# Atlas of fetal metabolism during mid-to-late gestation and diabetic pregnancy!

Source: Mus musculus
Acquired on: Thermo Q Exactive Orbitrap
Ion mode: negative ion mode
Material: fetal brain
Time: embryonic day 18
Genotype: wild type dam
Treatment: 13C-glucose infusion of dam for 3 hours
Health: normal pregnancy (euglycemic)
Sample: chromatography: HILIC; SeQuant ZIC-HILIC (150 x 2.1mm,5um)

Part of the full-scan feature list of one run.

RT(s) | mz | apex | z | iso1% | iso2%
237 | 248.052 | 2.0e4 | - | - | -
237 | 353.113 | 2.0e4 | - | - | -
237 | 85.003 | 1.5e4 | - | - | -
237 | 169.026 | 1.4e4 | - | - | -
240 | 221.011 | 8.5e4 | - | - | -
240 | 92.043 | 8.3e4 | - | - | -
240 | 116.927 | 6.5e4 | - | - | -
240 | 111.007 | 5.1e4 | - | - | -
240 | 327.022 | 5.1e4 | - | - | -
240 | 224.021 | 4.7e4 | - | - | -
240 | 92.045 | 4.4e4 | - | - | -
240 | 74.023 | 3.2e4 | - | - | -
240 | 194.904 | 3.0e4 | - | - | -
240 | 351.131 | 2.4e4 | - | - | -
240 | 166.036 | 1.7e4 | - | - | -
240 | 165.067 | 1.7e4 | - | - | -
240 | 223.107 | 1.3e4 | - | - | -
243 | 189.047 | 1.5e5 | - | - | -
243 | 350.107 | 9.0e4 | 1 | 22 | -
243 | 193.060 | 8.5e4 | - | - | -
243 | 92.044 | 6.4e4 | - | - | -
243 | 188.050 | 4.0e4 | - | - | -
243 | 92.037 | 3.8e4 | - | - | -
243 | 166.956 | 3.7e4 | - | - | -
243 | 164.063 | 3.7e4 | - | - | -
243 | 210.079 | 3.3e4 | - | - | -
243 | 166.029 | 3.0e4 | - | - | -
243 | 341.078 | 2.7e4 | - | - | -
243 | 258.919 | 2.5e4 | - | - | -
243 | 164.094 | 2.4e4 | - | - | -
243 | 182.944 | 2.4e4 | - | - | -
243 | 261.148 | 1.8e4 | - | - | -
243 | 289.139 | 1.6e4 | - | - | -
243 | 96.983 | 1.6e4 | - | - | -
247 | 89.019 | 1.9e5 | 1 | 14 | 11
247 | 89.017 | 1.5e5 | 1 | 13 | 15
247 | 189.054 | 1.2e5 | - | - | -
247 | 296.098 | 1.1e5 | - | - | -
247 | 433.071 | 8.4e4 | 1 | 25 | -
247 | 425.118 | 6.8e4 | - | - | -
247 | 412.103 | 6.4e4 | - | - | -
247 | 288.984 | 5.5e4 | - | - | -
247 | 115.019 | 3.1e4 | - | - | -
247 | 148.060 | 3.0e4 | - | - | -
247 | 278.069 | 2.7e4 | - | - | -
247 | 270.974 | 2.5e4 | - | - | -
247 | 179.054 | 2.3e4 | - | - | -
247 | 301.139 | 2.2e4 | - | - | -
247 | 287.988 | 1.8e4 | - | - | -
247 | 209.089 | 1.4e4 | - | - | -
247 | 175.023 | 1.4e4 | - | - | -
250 | 404.129 | 1.0e5 | 1 | 20 | -
250 | 328.043 | 9.5e4 | 1 | 22 | -
250 | 265.043 | 7.7e4 | - | - | -
250 | 92.037 | 5.9e4 | - | - | -
250 | 410.155 | 3.5e4 | - | - | -
250 | 267.058 | 2.8e4 | - | - | -
250 | 281.034 | 2.7e4 | - | - | -
250 | 167.052 | 2.6e4 | - | - | -
250 | 201.056 | 2.5e4 | - | - | -
250 | 235.081 | 2.2e4 | - | - | -
250 | 230.985 | 1.7e4 | - | - | -
250 | 155.044 | 1.7e4 | - | - | -
250 | 125.023 | 1.5e4 | - | - | -
250 | 123.055 | 1.4e4 | - | - | -
253 | 92.042 | 1.6e5 | 1 | 13 | 88
253 | 462.170 | 7.0e4 | - | - | -
253 | 454.147 | 5.5e4 | - | - | -
253 | 320.090 | 5.2e4 | - | - | -
253 | 99.007 | 4.6e4 | - | - | -
253 | 149.054 | 2.6e4 | - | - | -
253 | 476.129 | 2.4e4 | - | - | -
253 | 305.035 | 2.4e4 | - | - | -
253 | 298.912 | 1.8e4 | - | - | -
256 | 217.034 | 1.5e5 | 1 | 16 | 24
256 | 223.038 | 1.0e5 | - | - | -
256 | 279.037 | 8.1e4 | - | - | -
256 | 435.087 | 7.8e4 | - | - | -
256 | 413.165 | 7.2e4 | 1 | 25 | -
256 | 174.039 | 6.2e4 | - | - | -
256 | 481.191 | 4.1e4 | - | - | -
256 | 379.098 | 2.7e4 | - | - | -
256 | 192.065 | 2.5e4 | - | - | -
256 | 220.145 | 2.2e4 | - | - | -
256 | 291.995 | 2.1e4 | - | - | -
256 | 362.119 | 1.7e4 | - | - | -
256 | 286.066 | 1.5e4 | - | - | -
259 | 89.000 | 1.8e5 | - | - | -
259 | 89.029 | 1.7e5 | - | - | -
259 | 346.117 | 6.6e4 | - | - | -
259 | 130.040 | 3.9e4 | - | - | -
259 | 197.004 | 3.7e4 | - | - | -
259 | 110.034 | 3.4e4 | - | - | -
259 | 324.073 | 3.4e4 | - | - | -
259 | 130.079 | 2.5e4 | - | - | -
259 | 235.038 | 2.2e4 | - | - | -
259 | 250.143 | 1.6e4 | - | - | -
259 | 262.143 | 1.4e4 | - | - | -
259 | 346.055 | 1.4e4 | - | - | -
259 | 230.113 | 1.2e4 | - | - | -
